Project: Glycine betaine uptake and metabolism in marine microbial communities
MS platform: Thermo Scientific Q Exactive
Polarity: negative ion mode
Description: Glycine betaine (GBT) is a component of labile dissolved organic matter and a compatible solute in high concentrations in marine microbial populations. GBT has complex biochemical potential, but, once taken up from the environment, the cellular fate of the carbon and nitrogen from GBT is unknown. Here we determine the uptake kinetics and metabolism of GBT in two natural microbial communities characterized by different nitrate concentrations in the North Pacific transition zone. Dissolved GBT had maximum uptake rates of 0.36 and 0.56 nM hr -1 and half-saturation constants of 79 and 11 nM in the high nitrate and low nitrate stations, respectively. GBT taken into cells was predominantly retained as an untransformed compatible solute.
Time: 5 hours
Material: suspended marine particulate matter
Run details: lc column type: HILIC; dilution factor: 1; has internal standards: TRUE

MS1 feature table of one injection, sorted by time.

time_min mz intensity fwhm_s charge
14.44 60.9566 3.3e5 23 -
14.44 196.8850 2.0e5 10 -
14.44 336.8591 2.0e5 12 -
14.45 336.8467 2.0e5 8 -
14.45 138.0188 1.2e5 14 -
14.45 149.0083 9.9e4 6 -
14.47 61.0269 3.2e5 6 -
14.47 101.0233 1.3e5 25 -
14.49 61.0023 5.3e5 14 -
14.49 98.9657 2.5e5 59 -
14.49 238.8787 2.0e5 8 -
14.49 128.9670 1.6e5 22 -
14.50 114.9352 2.3e5 43 -
14.50 210.9078 1.6e5 16 -
14.50 171.1384 1.4e5 16 -
14.50 105.9348 1.1e5 7 -
14.52 176.9320 2.5e5 12 -
14.55 131.0354 4.8e5 8 -
14.55 90.0085 2.6e5 6 -
14.55 61.0050 1.7e5 11 -
14.55 80.9156 1.2e5 8 -
14.56 112.9981 1.0e5 11 -
14.58 66.0085 4.4e5 8 -
14.58 91.0209 2.4e5 15 -
14.58 177.0774 1.7e5 11 -
14.58 121.0396 1.4e5 7 -
14.58 249.9703 1.3e5 34 -
14.58 137.0347 1.1e5 11 -
14.58 96.0080 8.8e4 7 -
14.60 61.0269 2.7e5 13 -
14.61 99.0188 1.7e5 14 -
14.61 234.9231 1.2e5 9 -
14.66 149.0460 1.8e5 25 -
14.66 129.0911 1.0e5 18 -
14.68 61.9981 2.0e5 8 -
14.68 154.0001 8.7e4 7 -
14.71 61.0083 1.7e5 21 -
14.73 175.0242 1.9e5 9 -
14.74 146.0714 1.6e5 14 -
14.76 166.0537 1.4e5 8 -
14.78 82.0286 5.1e5 5 -
14.78 138.0662 3.3e5 5 -
14.78 61.0270 3.1e5 33 -
14.78 175.0619 2.5e5 17 -
14.78 113.0345 9.3e4 15 -
14.79 117.9276 1.1e5 13 -
14.81 199.1696 7.6e4 6 -
14.82 339.9045 1.8e5 16 -
14.82 138.0187 1.1e5 28 -
14.82 304.9208 1.1e5 12 -
14.84 72.0079 1.5e5 7 -
14.84 96.0080 1.2e5 14 -
14.84 116.9334 1.0e5 10 -
14.85 60.9566 3.3e5 44 -
14.85 227.9887 1.9e5 22 -
14.87 88.0028 1.6e5 18 -
14.87 87.0188 1.1e5 10 -
14.90 117.0183 2.3e5 20 -
14.90 92.0494 1.6e5 72 -
14.92 137.9396 1.3e5 18 -
14.92 80.9156 8.2e4 7 -
14.93 65.0133 5.7e5 8 -
14.93 122.0348 5.7e5 7 -
14.93 92.0242 5.6e5 6 -
14.93 136.0506 5.5e5 10 -
14.93 130.0400 5.3e5 9 -
14.93 159.0668 4.2e5 9 -
14.93 157.0511 4.1e5 10 -
14.93 66.0085 2.8e5 7 -
14.93 110.0348 2.2e5 37 -
14.93 149.0459 2.1e5 6 -
14.93 173.0825 1.9e5 7 -
14.93 198.0780 1.8e5 11 -
14.93 111.0189 1.7e5 6 -
14.93 97.0396 1.6e5 14 -
14.93 133.0396 1.4e5 7 -
14.93 166.0614 1.3e5 6 -
14.95 148.0507 5.8e5 9 -
14.95 60.9474 3.9e5 144 -
14.95 121.0397 2.0e5 9 -
14.97 163.0617 5.1e5 11 -
14.97 120.0556 5.0e5 6 -
14.97 121.0509 4.9e5 16 -
14.97 118.0400 4.5e5 13 -
14.97 171.0668 4.2e5 18 -
14.97 133.0509 3.3e5 10 -
14.97 189.0775 2.0e5 10 -
14.97 171.1383 1.4e5 15 -
14.97 146.0714 1.4e5 7 -
14.97 240.8708 1.4e5 21 -
15.00 61.9982 2.0e5 10 -
15.00 117.9273 8.6e4 11 -
15.01 61.0042 2.1e5 9 -
15.01 134.9809 1.5e5 19 -
15.05 80.0105 1.5e5 33 -
15.09 61.0095 1.4e5 14 -
15.09 129.0911 1.2e5 10 -
15.12 94.9919 2.5e5 53 -
15.12 227.9847 1.9e5 15 -
15.14 61.0019 6.4e5 10 -
